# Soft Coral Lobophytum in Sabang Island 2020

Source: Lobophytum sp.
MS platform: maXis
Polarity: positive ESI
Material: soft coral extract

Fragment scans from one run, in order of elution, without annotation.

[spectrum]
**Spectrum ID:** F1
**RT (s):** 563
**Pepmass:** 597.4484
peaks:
[145.075:1]
[185.110:1]
[191.081:1]
[308.206:1]
[325.202:1]
[339.182:2]
[340.188:1]
[341.198:18]
[342.201:4]
[343.212:2]
[344.213:1]
[381.231:1]
[495.339:2]
[496.341:1]
[581.459:1]
[594.417:3]
[595.439:12]
[597.448:100]

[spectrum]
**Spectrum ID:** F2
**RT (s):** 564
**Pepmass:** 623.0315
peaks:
[289.930:4]
[331.942:8]
[341.198:5]
[351.950:6]
[353.945:4]
[357.191:4]
[393.964:15]
[413.968:9]
[415.966:10]
[455.983:15]
[457.979:5]
[475.990:16]
[477.985:29]
[540.004:81]
[541.005:8]
[558.015:25]
[621.417:7]
[623.032:100]

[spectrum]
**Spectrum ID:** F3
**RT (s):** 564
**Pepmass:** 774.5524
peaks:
[104.074:4]
[184.051:100]
[185.053:6]
[518.493:6]
[733.516:3]
[770.560:3]
[771.567:14]
[772.511:4]
[772.565:6]
[774.553:98]

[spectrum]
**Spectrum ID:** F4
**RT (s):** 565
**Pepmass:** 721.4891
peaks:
[104.074:13]
[132.074:6]
[133.075:4]
[184.051:86]
[185.054:10]
[186.057:4]
[285.234:3]
[325.203:6]
[441.115:3]
[469.275:10]
[469.314:10]
[470.280:6]
[493.277:9]
[497.305:4]
[579.434:3]
[718.508:6]
[719.519:6]
[721.489:100]

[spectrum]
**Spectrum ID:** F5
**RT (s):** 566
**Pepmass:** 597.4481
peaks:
[133.073:2]
[147.089:2]
[157.076:2]
[173.108:2]
[197.111:2]
[311.188:2]
[339.184:20]
[340.185:4]
[341.198:18]
[342.203:5]
[343.173:3]
[343.213:8]
[481.323:4]
[482.328:2]
[579.430:2]
[594.422:10]
[595.433:38]
[597.448:100]

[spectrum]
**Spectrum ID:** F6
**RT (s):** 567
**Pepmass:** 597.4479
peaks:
[107.053:2]
[131.057:2]
[135.089:1]
[143.059:1]
[145.075:1]
[159.091:2]
[308.199:1]
[311.183:2]
[339.182:23]
[340.185:5]
[341.198:17]
[342.200:3]
[343.178:3]
[343.211:5]
[467.306:1]
[594.420:17]
[595.431:40]
[597.447:100]

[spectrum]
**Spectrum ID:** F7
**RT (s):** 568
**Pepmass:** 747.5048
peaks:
[184.051:100]
[185.054:9]
[493.276:6]
[495.289:13]
[496.293:3]
[603.534:3]
[744.594:7]
[745.592:4]
[747.505:79]

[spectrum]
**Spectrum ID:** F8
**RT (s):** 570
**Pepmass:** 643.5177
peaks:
[262.237:72]
[263.242:15]
[264.251:9]
[280.249:30]
[281.251:7]
[285.168:7]
[353.198:9]
[354.203:12]
[379.237:10]
[385.190:7]
[500.479:94]
[501.482:38]
[502.492:15]
[518.490:100]
[519.494:35]
[520.500:17]
[640.447:11]
[641.440:53]

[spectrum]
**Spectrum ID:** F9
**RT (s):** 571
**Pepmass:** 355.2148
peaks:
[102.005:9]
[119.056:4]
[173.111:3]
[352.347:12]
[353.165:7]
[353.354:9]
[355.213:100]

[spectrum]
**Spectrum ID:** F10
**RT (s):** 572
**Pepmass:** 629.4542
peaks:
[107.053:16]
[119.057:5]
[133.072:5]
[147.091:5]
[159.090:5]
[171.094:4]
[173.110:5]
[267.195:5]
[311.208:6]
[325.202:100]
[326.205:23]
[327.216:16]
[341.199:14]
[626.426:6]
[626.531:23]
[627.442:36]
[627.539:11]
[629.453:65]

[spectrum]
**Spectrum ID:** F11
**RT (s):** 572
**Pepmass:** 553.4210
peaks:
[79.017:4]
[105.038:4]
[107.054:20]
[119.055:5]
[133.073:7]
[145.074:5]
[147.090:7]
[157.075:4]
[159.092:9]
[173.110:6]
[267.196:5]
[285.208:4]
[296.318:5]
[325.202:100]
[326.207:23]
[550.624:10]
[551.630:6]
[553.420:65]

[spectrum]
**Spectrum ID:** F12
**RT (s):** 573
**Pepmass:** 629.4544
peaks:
[107.053:16]
[119.055:4]
[133.073:6]
[147.089:4]
[157.076:3]
[159.092:8]
[171.092:4]
[173.109:7]
[185.109:3]
[267.195:6]
[325.202:100]
[326.206:20]
[327.215:15]
[341.199:7]
[626.534:17]
[627.442:15]
[627.538:7]
[629.455:49]

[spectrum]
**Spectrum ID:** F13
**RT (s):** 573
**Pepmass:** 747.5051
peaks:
[184.051:39]
[185.054:3]
[313.262:2]
[491.257:7]
[492.261:2]
[493.272:1]
[497.305:14]
[498.307:4]
[603.535:1]
[744.593:3]
[745.594:2]
[747.505:100]

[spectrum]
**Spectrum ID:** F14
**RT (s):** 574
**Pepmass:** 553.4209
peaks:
[95.054:9]
[107.055:17]
[109.069:14]
[133.072:12]
[147.094:12]
[159.090:9]
[223.044:14]
[267.191:14]
[281.174:9]
[296.225:9]
[296.321:25]
[299.186:11]
[325.202:100]
[326.203:23]
[550.628:55]
[551.410:24]
[551.632:39]
[553.418:64]

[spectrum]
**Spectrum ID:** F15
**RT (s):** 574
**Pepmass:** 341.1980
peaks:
[95.016:8]
[95.053:8]
[99.048:7]
[107.055:9]
[119.056:10]
[129.044:6]
[145.076:10]
[147.085:7]
[149.069:11]
[161.072:6]
[162.081:6]
[169.077:12]
[171.091:9]
[175.125:9]
[203.122:6]
[285.207:10]
[339.184:17]
[341.198:100]

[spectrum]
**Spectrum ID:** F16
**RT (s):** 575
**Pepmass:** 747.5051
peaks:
[184.051:34]
[185.054:3]
[239.218:1]
[313.261:2]
[428.365:1]
[491.258:9]
[492.260:2]
[497.306:18]
[498.307:5]
[603.532:1]
[744.592:2]
[745.594:1]
[747.505:100]

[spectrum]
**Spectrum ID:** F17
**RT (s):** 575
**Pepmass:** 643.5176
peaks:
[262.237:59]
[263.240:14]
[264.254:12]
[280.249:23]
[281.253:6]
[339.182:8]
[356.186:7]
[500.479:100]
[501.481:37]
[502.491:22]
[503.496:6]
[518.490:93]
[519.493:34]
[520.502:23]
[580.441:13]
[581.448:7]
[640.455:16]
[641.462:17]

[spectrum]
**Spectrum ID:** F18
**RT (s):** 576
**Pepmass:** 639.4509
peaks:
[262.237:62]
[280.249:21]
[323.188:18]
[324.190:7]
[334.300:8]
[339.180:10]
[353.196:16]
[356.186:20]
[383.211:15]
[500.479:100]
[501.480:12]
[518.491:94]
[519.496:11]
[579.434:56]
[580.442:27]
[581.447:8]
[637.448:11]
[639.457:76]

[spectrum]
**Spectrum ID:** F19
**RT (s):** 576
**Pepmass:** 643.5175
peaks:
[262.237:73]
[263.241:15]
[264.253:18]
[280.249:38]
[281.254:7]
[339.184:9]
[356.186:14]
[500.479:95]
[501.481:43]
[502.494:22]
[503.499:7]
[518.490:100]
[519.492:37]
[520.505:26]
[581.451:7]
[640.458:10]
[641.434:16]
[641.473:18]

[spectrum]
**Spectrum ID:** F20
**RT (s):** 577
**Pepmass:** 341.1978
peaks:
[81.035:9]
[91.020:5]
[95.054:4]
[107.055:4]
[116.024:4]
[119.057:7]
[121.069:5]
[133.074:6]
[141.051:4]
[149.070:6]
[161.069:5]
[169.075:4]
[187.123:4]
[201.146:8]
[285.204:7]
[297.320:6]
[339.184:26]
[341.196:100]

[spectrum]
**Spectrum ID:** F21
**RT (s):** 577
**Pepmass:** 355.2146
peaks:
[85.066:5]
[88.040:3]
[95.051:4]
[102.059:14]
[116.080:7]
[121.073:4]
[130.096:7]
[153.968:4]
[353.139:4]
[353.166:4]
[355.213:100]

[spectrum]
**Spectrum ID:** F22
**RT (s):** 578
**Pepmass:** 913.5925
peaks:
[104.075:1]
[184.052:2]
[353.261:1]
[445.287:1]
[579.273:1]
[657.349:4]
[659.361:6]
[660.366:2]
[683.521:9]
[684.526:10]
[685.531:4]
[747.505:2]
[910.546:3]
[910.722:9]
[911.558:2]
[911.642:1]
[911.722:6]
[913.592:100]

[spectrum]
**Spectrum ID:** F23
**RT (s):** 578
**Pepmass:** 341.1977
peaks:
[109.033:8]
[115.013:6]
[119.053:6]
[121.073:5]
[159.057:6]
[159.089:7]
[161.072:5]
[161.111:7]
[168.073:6]
[185.113:8]
[197.111:7]
[211.129:5]
[227.160:6]
[282.299:10]
[285.210:11]
[325.197:5]
[339.179:15]
[341.196:100]

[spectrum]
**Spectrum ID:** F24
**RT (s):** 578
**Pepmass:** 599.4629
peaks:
[119.054:2]
[145.075:2]
[147.090:3]
[159.091:3]
[161.105:2]
[185.113:2]
[267.196:2]
[340.184:2]
[341.197:15]
[342.201:2]
[343.213:10]
[344.215:4]
[345.228:4]
[579.448:2]
[581.451:2]
[596.436:16]
[597.446:44]
[599.463:100]

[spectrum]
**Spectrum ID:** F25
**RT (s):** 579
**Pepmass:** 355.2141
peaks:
[294.062:4]
[353.146:5]
[355.214:100]

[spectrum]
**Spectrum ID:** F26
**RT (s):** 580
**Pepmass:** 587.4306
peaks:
[93.036:49]
[105.038:48]
[107.053:69]
[121.071:65]
[131.055:63]
[145.075:61]
[147.088:79]
[151.087:88]
[161.035:69]
[161.072:46]
[162.044:64]
[163.049:50]
[173.072:47]
[187.089:47]
[203.086:100]
[204.095:76]
[205.100:46]
[585.431:73]

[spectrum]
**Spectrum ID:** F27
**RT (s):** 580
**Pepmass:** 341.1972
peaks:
[95.052:5]
[107.054:5]
[119.055:11]
[123.088:7]
[133.073:8]
[135.052:6]
[145.068:7]
[147.087:6]
[159.090:8]
[161.075:11]
[173.105:5]
[187.124:5]
[195.149:5]
[211.125:7]
[267.190:5]
[285.211:12]
[339.180:17]
[341.198:100]

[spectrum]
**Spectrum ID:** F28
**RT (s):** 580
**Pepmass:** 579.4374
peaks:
[95.052:5]
[105.037:6]
[107.053:21]
[133.074:6]
[145.073:6]
[147.090:9]
[157.074:5]
[159.091:10]
[173.106:5]
[177.105:5]
[267.197:7]
[323.187:14]
[325.202:90]
[326.208:21]
[327.216:9]
[576.404:7]
[577.419:37]
[579.436:100]

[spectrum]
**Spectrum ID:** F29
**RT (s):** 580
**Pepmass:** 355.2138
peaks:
[131.058:4]
[230.124:4]
[353.137:4]
[353.163:5]
[355.214:100]

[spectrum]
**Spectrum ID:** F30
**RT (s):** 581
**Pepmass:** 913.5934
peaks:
[104.075:14]
[184.051:16]
[573.396:10]
[595.432:9]
[597.446:8]
[683.521:28]
[684.527:33]
[685.534:8]
[747.504:10]
[773.515:18]
[774.539:12]
[910.542:8]
[910.630:11]
[910.715:82]
[911.571:8]
[911.632:8]
[911.721:57]
[913.591:100]

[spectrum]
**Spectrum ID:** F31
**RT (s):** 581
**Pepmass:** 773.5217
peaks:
[184.051:17]
[185.055:2]
[223.043:1]
[299.049:2]
[313.261:2]
[355.059:4]
[359.023:1]
[371.090:1]
[429.081:2]
[475.325:1]
[497.307:14]
[498.307:3]
[517.275:5]
[518.277:2]
[521.304:1]
[770.538:1]
[771.547:3]
[773.520:100]

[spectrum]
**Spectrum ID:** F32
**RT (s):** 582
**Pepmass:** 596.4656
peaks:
[119.056:3]
[133.072:4]
[147.091:5]
[163.050:10]
[177.068:9]
[253.178:5]
[281.176:6]
[299.186:5]
[325.201:4]
[337.167:5]
[339.182:5]
[341.198:14]
[343.214:9]
[553.462:4]
[593.417:100]
[594.420:51]

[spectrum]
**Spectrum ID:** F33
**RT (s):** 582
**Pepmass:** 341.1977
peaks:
[95.051:7]
[109.033:5]
[121.068:5]
[131.054:6]
[151.092:6]
[157.076:7]
[169.078:7]
[175.126:8]
[177.141:7]
[183.090:6]
[211.124:5]
[285.206:8]
[339.182:14]
[341.198:100]

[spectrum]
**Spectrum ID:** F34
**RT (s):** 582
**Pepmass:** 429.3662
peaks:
[137.068:8]
[149.071:13]
[163.087:20]
[165.066:100]
[166.069:10]
[173.072:4]
[173.107:4]
[175.090:8]
[177.068:20]
[178.072:4]
[189.106:5]
[190.075:4]
[191.085:18]
[205.101:11]
[219.120:8]
[427.204:7]
[427.300:4]
[429.367:11]

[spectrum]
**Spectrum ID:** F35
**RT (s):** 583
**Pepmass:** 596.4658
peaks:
[145.074:7]
[163.051:16]
[177.067:10]
[199.126:7]
[281.174:10]
[299.188:9]
[325.202:16]
[337.166:15]
[339.183:17]
[340.185:6]
[341.199:25]
[342.199:7]
[343.216:14]
[551.401:7]
[579.436:8]
[580.444:7]
[593.416:100]
[594.419:54]

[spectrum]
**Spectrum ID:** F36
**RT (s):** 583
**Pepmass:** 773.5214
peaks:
[184.051:26]
[185.054:3]
[223.045:3]
[284.998:2]
[299.049:3]
[313.262:2]
[355.057:6]
[359.018:2]
[371.092:2]
[497.304:19]
[498.307:5]
[517.275:6]
[518.280:3]
[770.552:2]
[770.604:2]
[771.552:2]
[771.624:2]
[773.521:100]

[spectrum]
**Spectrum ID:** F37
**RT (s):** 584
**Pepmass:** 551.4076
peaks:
[109.070:27]
[131.058:28]
[133.074:39]
[145.075:29]
[147.089:52]
[157.075:29]
[161.107:42]
[163.050:100]
[177.068:47]
[197.110:38]
[199.125:28]
[211.125:32]
[225.147:33]
[253.181:41]
[267.195:29]
[296.223:30]
[296.317:63]
[551.403:45]

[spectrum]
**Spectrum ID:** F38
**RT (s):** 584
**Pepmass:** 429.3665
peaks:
[151.048:7]
[163.089:10]
[165.067:100]
[166.070:14]
[167.048:8]
[177.070:24]
[187.087:7]
[191.085:21]
[192.087:7]
[201.108:6]
[205.103:15]
[233.135:8]
[247.154:7]
[367.181:32]
[368.180:8]
[427.199:25]
[427.299:30]
[429.367:14]

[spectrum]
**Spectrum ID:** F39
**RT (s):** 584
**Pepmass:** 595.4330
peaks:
[119.055:1]
[133.073:1]
[145.075:1]
[159.090:1]
[171.093:1]
[283.155:1]
[325.201:2]
[339.183:3]
[340.188:1]
[341.199:2]
[343.215:1]
[551.406:2]
[565.420:1]
[577.427:1]
[578.429:1]
[579.435:1]
[593.416:6]
[595.432:100]

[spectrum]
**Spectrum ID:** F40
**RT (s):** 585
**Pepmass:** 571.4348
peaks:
[93.036:33]
[107.054:53]
[109.070:40]
[121.071:40]
[131.058:32]
[133.072:37]
[145.073:38]
[147.092:27]
[149.069:42]
[161.109:35]
[173.108:45]
[297.171:27]
[313.263:48]
[315.184:31]
[317.161:68]
[317.199:31]
[569.423:28]
[571.432:100]

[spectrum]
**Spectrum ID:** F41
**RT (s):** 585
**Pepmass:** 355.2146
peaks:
[105.040:6]
[130.040:4]
[143.048:4]
[144.056:6]
[230.121:7]
[295.139:5]
[353.160:5]
[353.197:5]
[355.212:100]

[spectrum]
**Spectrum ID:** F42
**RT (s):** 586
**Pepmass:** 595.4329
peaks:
[107.054:1]
[159.091:1]
[283.154:1]
[317.195:1]
[323.186:1]
[325.199:1]
[335.244:1]
[337.166:1]
[339.182:5]
[340.186:2]
[341.198:2]
[343.212:1]
[551.405:2]
[552.413:1]
[577.424:1]
[579.441:1]
[593.417:4]
[595.432:100]

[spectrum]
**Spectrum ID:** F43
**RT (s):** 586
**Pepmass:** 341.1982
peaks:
[119.055:5]
[133.072:9]
[156.062:5]
[157.077:6]
[169.075:9]
[173.007:5]
[175.086:9]
[183.100:5]
[197.109:5]
[201.106:5]
[211.130:6]
[285.204:5]
[339.178:14]
[341.198:100]

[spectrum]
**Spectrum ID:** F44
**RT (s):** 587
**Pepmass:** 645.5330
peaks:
[262.238:42]
[263.240:10]
[264.253:93]
[265.256:19]
[280.250:41]
[349.263:11]
[386.230:14]
[500.479:71]
[501.480:23]
[502.494:99]
[503.498:36]
[518.489:67]
[519.492:31]
[520.505:100]
[521.511:39]
[583.471:22]
[642.478:21]
[643.490:66]

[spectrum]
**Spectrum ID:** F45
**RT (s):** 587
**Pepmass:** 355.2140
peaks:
[184.865:9]
[279.103:5]
[355.213:100]

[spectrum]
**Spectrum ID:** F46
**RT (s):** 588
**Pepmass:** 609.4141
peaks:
[84.992:7]
[95.051:10]
[109.071:6]
[153.064:9]
[297.196:7]
[309.206:5]
[321.172:7]
[323.184:14]
[325.200:17]
[353.164:24]
[355.175:8]
[355.210:8]
[356.180:6]
[357.191:13]
[357.233:7]
[606.469:8]
[607.429:34]
[609.416:100]

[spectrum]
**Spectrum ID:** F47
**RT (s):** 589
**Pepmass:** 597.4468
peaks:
[107.053:4]
[211.127:3]
[313.260:8]
[325.202:9]
[339.182:12]
[341.198:22]
[342.199:4]
[343.214:11]
[344.247:4]
[537.428:3]
[551.437:14]
[552.447:5]
[579.440:14]
[580.442:8]
[581.448:3]
[594.419:7]
[595.434:96]
[597.446:100]

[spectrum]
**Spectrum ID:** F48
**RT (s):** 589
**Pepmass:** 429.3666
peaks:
[109.069:5]
[137.069:6]
[149.070:13]
[163.088:13]
[165.067:100]
[166.069:11]
[175.089:5]
[177.068:16]
[179.084:5]
[187.090:5]
[191.085:17]
[201.106:5]
[205.102:19]
[219.119:9]
[233.135:6]
[247.152:4]
[367.179:7]
[429.367:12]

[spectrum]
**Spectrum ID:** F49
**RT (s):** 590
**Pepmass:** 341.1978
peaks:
[81.032:6]
[93.037:6]
[95.051:5]
[109.070:10]
[116.940:5]
[119.058:5]
[135.086:5]
[149.070:12]
[175.086:7]
[177.139:7]
[182.086:5]
[183.092:10]
[185.113:5]
[284.223:5]
[285.206:8]
[298.259:5]
[339.181:25]
[341.198:100]

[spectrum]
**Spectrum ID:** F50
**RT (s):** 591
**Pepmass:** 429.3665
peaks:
[137.069:5]
[149.070:13]
[159.091:4]
[163.087:20]
[165.066:100]
[166.071:11]
[173.110:4]
[175.088:7]
[177.068:18]
[177.103:3]
[187.090:3]
[191.085:17]
[201.107:3]
[205.101:17]
[219.119:8]
[233.135:5]
[429.365:13]

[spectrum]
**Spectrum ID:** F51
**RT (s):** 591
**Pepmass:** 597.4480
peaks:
[283.157:3]
[289.164:4]
[313.263:6]
[323.187:2]
[325.205:3]
[339.183:7]
[341.198:21]
[342.202:5]
[343.216:5]
[429.325:2]
[553.455:3]
[579.439:12]
[580.441:7]
[581.451:4]
[594.424:2]
[594.455:3]
[595.432:46]
[597.448:100]

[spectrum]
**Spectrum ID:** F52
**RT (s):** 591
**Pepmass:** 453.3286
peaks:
[187.014:100]
[188.017:11]
[453.328:14]

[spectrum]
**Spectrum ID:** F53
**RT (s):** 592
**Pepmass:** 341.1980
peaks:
[97.068:5]
[105.039:5]
[109.034:5]
[147.092:6]
[159.093:7]
[169.078:4]
[171.093:4]
[177.138:7]
[183.971:4]
[189.107:4]
[211.126:4]
[267.199:5]
[339.135:4]
[339.183:9]
[339.326:5]
[341.197:100]

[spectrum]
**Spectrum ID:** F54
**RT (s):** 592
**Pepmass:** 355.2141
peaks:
[187.014:3]
[353.162:5]
[355.214:100]

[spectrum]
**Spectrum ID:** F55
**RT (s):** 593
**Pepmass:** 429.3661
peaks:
[135.051:4]
[137.069:5]
[139.047:5]
[149.070:13]
[163.086:18]
[165.066:100]
[166.070:10]
[173.108:3]
[175.088:4]
[177.068:12]
[187.088:4]
[191.085:15]
[203.086:4]
[205.102:18]
[219.119:8]
[233.134:5]
[289.201:4]
[429.363:13]

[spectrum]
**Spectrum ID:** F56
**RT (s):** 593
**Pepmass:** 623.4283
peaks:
[84.994:3]
[289.932:5]
[331.941:7]
[351.947:5]
[367.179:6]
[393.963:14]
[413.969:9]
[415.966:7]
[455.982:13]
[457.979:5]
[475.986:13]
[477.986:21]
[540.003:65]
[541.006:7]
[558.015:20]
[620.459:5]
[621.452:11]
[623.429:100]

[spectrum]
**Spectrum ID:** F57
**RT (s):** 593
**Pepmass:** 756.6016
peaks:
[184.052:11]
[259.226:15]
[276.254:100]
[277.257:23]
[294.266:9]
[300.277:18]
[301.283:5]
[338.297:3]
[366.328:4]
[378.328:5]
[396.339:11]
[558.521:29]
[559.524:10]
[560.536:8]
[576.534:18]
[577.537:7]
[738.592:7]
[739.588:5]

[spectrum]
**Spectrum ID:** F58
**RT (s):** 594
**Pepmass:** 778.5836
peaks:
[184.050:6]
[313.265:2]
[325.202:1]
[330.270:1]
[348.276:1]
[353.295:1]
[354.296:1]
[355.057:1]
[581.451:1]
[601.513:1]
[639.533:5]
[640.537:2]
[775.482:1]
[775.540:1]
[776.527:1]
[776.575:1]
[776.654:2]
[778.585:100]

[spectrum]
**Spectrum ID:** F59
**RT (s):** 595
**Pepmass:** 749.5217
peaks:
[107.053:2]
[184.051:7]
[185.055:2]
[307.191:2]
[313.262:2]
[325.203:26]
[326.206:5]
[361.264:2]
[493.273:5]
[494.276:1]
[497.304:14]
[498.309:4]
[581.452:25]
[582.457:9]
[583.458:3]
[746.564:5]
[747.559:3]
[749.521:100]

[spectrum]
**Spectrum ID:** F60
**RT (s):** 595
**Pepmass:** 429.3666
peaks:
[149.069:10]
[163.088:12]
[165.066:100]
[166.069:13]
[175.089:6]
[177.069:24]
[187.089:5]
[189.103:4]
[191.084:12]
[203.088:4]
[205.102:13]
[219.119:9]
[233.136:8]
[247.151:4]
[367.183:6]
[427.200:7]
[427.292:7]
[429.367:13]

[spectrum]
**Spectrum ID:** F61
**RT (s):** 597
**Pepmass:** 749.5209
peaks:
[184.051:1]
[239.218:1]
[313.263:2]
[314.264:1]
[325.203:1]
[475.324:1]
[493.273:6]
[494.278:2]
[497.306:14]
[498.308:4]
[499.310:1]
[581.450:1]
[746.564:1]
[747.564:1]
[749.520:100]

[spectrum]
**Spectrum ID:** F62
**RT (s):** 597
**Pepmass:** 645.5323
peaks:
[262.237:21]
[264.253:75]
[265.258:11]
[280.249:39]
[339.182:51]
[340.187:15]
[343.214:15]
[500.481:31]
[502.494:95]
[503.497:46]
[518.490:28]
[519.495:11]
[520.505:100]
[521.509:48]
[522.513:12]
[583.472:11]
[642.478:21]
[643.491:38]

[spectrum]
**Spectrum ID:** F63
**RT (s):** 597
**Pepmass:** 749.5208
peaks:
[184.051:1]
[185.020:1]
[239.219:1]
[313.262:2]
[314.264:1]
[475.324:1]
[493.273:7]
[494.277:2]
[497.305:17]
[498.309:5]
[499.312:1]
[746.559:1]
[749.520:100]

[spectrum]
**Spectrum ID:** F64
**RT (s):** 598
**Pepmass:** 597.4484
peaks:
[339.181:26]
[340.188:4]
[341.197:28]
[342.202:8]
[343.214:11]
[473.391:3]
[537.457:3]
[553.456:14]
[554.462:5]
[555.469:14]
[556.472:3]
[579.439:5]
[580.437:4]
[581.452:4]
[594.453:4]
[595.433:86]
[597.446:100]

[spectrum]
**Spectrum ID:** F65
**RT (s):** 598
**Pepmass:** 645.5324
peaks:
[135.089:8]
[262.237:14]
[264.253:70]
[265.256:17]
[280.249:45]
[343.213:26]
[500.481:22]
[501.480:8]
[502.495:100]
[503.500:43]
[518.488:30]
[519.493:9]
[520.505:93]
[521.507:34]
[582.455:16]
[583.470:10]
[642.479:99]
[643.487:60]

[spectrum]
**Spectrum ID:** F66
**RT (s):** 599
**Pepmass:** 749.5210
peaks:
[184.051:3]
[239.223:1]
[309.228:1]
[313.262:3]
[314.265:1]
[325.203:1]
[475.322:1]
[493.275:9]
[494.277:2]
[495.283:1]
[497.305:19]
[498.308:6]
[499.311:1]
[581.451:1]
[625.516:1]
[746.566:2]
[747.572:2]
[749.521:100]

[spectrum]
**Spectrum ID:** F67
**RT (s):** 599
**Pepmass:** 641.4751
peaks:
[262.238:2]
[264.253:6]
[280.250:3]
[383.211:3]
[385.227:3]
[500.477:3]
[502.495:8]
[503.497:1]
[518.490:4]
[519.491:1]
[520.506:9]
[579.437:4]
[581.452:14]
[582.455:5]
[583.466:2]
[638.535:2]
[639.459:19]
[641.475:100]

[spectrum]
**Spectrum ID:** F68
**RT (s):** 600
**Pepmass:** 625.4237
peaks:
[477.984:5]
[540.004:11]
[558.015:4]
[622.029:100]
[623.032:25]
[623.463:4]
[625.423:20]

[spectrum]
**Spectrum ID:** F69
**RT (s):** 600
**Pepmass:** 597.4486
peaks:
[339.182:7]
[341.198:23]
[342.204:7]
[343.213:7]
[553.457:3]
[579.438:8]
[594.455:4]
[595.433:73]
[597.448:100]

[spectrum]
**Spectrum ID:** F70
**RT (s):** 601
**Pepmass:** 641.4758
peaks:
[262.237:1]
[264.252:3]
[280.250:2]
[323.186:2]
[325.202:1]
[383.211:4]
[385.227:2]
[500.480:1]
[502.495:4]
[518.491:2]
[520.508:3]
[579.435:1]
[581.453:14]
[582.458:6]
[583.464:2]
[638.535:1]
[639.460:10]
[641.476:100]

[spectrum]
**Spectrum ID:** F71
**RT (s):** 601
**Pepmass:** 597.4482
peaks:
[308.198:3]
[310.220:4]
[339.181:5]
[341.197:17]
[342.200:6]
[343.214:10]
[344.217:4]
[345.229:4]
[579.438:7]
[595.433:100]
[597.447:78]

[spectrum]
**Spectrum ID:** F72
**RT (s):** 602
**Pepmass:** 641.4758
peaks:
[262.237:5]
[264.254:13]
[280.249:4]
[325.202:4]
[383.209:7]
[385.227:7]
[387.244:3]
[500.477:6]
[502.494:13]
[518.490:6]
[520.506:16]
[579.439:6]
[581.454:18]
[582.458:6]
[583.469:7]
[638.536:4]
[639.459:43]
[641.475:100]

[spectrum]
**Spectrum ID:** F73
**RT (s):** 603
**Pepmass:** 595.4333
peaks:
[133.072:1]
[281.251:1]
[310.301:1]
[325.202:1]
[337.165:1]
[339.182:2]
[341.199:2]
[342.204:1]
[343.214:1]
[592.405:5]
[593.415:3]
[593.445:3]
[595.433:100]

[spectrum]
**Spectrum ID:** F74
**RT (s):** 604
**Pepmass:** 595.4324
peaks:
[339.181:1]
[341.199:1]
[592.405:3]
[593.414:1]
[595.432:100]
